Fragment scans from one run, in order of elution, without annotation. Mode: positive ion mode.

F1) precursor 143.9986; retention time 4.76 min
big peaks at m/z 131.961,125.992,121.966,104.009,103.957,88.112,84.960.
mid-size peaks at m/z 122.023,102.006.

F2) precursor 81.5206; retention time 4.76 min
big peaks at m/z 79.518,79.017.

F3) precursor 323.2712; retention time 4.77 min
big peaks at m/z 321.197,308.252,299.978,294.923,285.079,263.210,262.208,236.094,233.088,220.101,211.093,165.050,164.114,141.092,140.074,135.041,111.085,97.999.

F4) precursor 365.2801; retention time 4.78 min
big peaks at m/z 365.278,363.652,363.221,263.258,263.211,262.210,251.178,240.243,186.100.
mid-size peaks at m/z 321.285,298.901,292.231,272.108,265.221,253.069,245.855,227.152,161.063.

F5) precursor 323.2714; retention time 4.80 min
big peaks at m/z 314.146,306.227,263.219,263.171,262.216,247.138,235.185,233.155,213.042,205.015,179.105,173.130,147.124,139.021,136.073,108.042,97.101,83.084.

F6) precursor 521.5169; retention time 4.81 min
big peaks at m/z 519.328,519.187,511.238,507.486,499.499,498.486,444.238,441.250,385.034,380.203,335.238,333.173,264.085,245.144,221.951,219.134,149.099,101.064.

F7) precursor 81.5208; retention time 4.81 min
big peaks at m/z 79.016.
mid-size peaks at m/z 79.050.

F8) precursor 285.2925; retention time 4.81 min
big peaks at m/z 283.188,267.157,267.115,258.115,241.240,240.299,240.231,225.258,202.868,196.047,191.177,181.155,163.132,152.059,141.158,127.146,111.110,85.100.

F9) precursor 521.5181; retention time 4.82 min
big peaks at m/z 519.314,508.024,501.312,498.995,498.491,451.473,447.017,391.110,351.234,311.280,281.157,271.161,269.092,229.161,219.037,217.155,175.085,161.094.

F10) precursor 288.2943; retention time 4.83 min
big peaks at m/z 286.353,269.199,262.175,253.225,250.939,243.103,239.058,222.898,206.882,193.126,179.070,167.064,166.058,161.061,160.076,137.133,101.056,87.112.

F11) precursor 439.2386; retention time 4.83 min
big peaks at m/z 439.236,437.269,423.246,419.218,407.666,398.475,397.234,393.174,310.130,297.102,265.166,254.026,251.128,222.913,215.067,211.096,165.086,156.155.

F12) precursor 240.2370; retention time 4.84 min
big peaks at m/z 219.040,217.082,216.025,211.134,207.177,206.105,183.174,180.139,180.014,166.166,156.991,149.131,143.994,135.087,129.059,123.091,103.051,97.060.

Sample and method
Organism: Homo sapiens
Acquired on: maXis
Study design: Skin molecules were traced from volunteers' hands and from their mobile phones by swab sampling and MS/MS. The study asks whether molecular traces on objects reflect the owner.
Extract: ethanol-water (1:1)
Material: swab of mobile phone surface
Method: C18 reverse phase, ESI positive, maXis
Data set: Trace detection of skin molecules on objects Volunteers 12-39 MS/MS Data
Keywords: Skin, Phone, traces.
MassIVE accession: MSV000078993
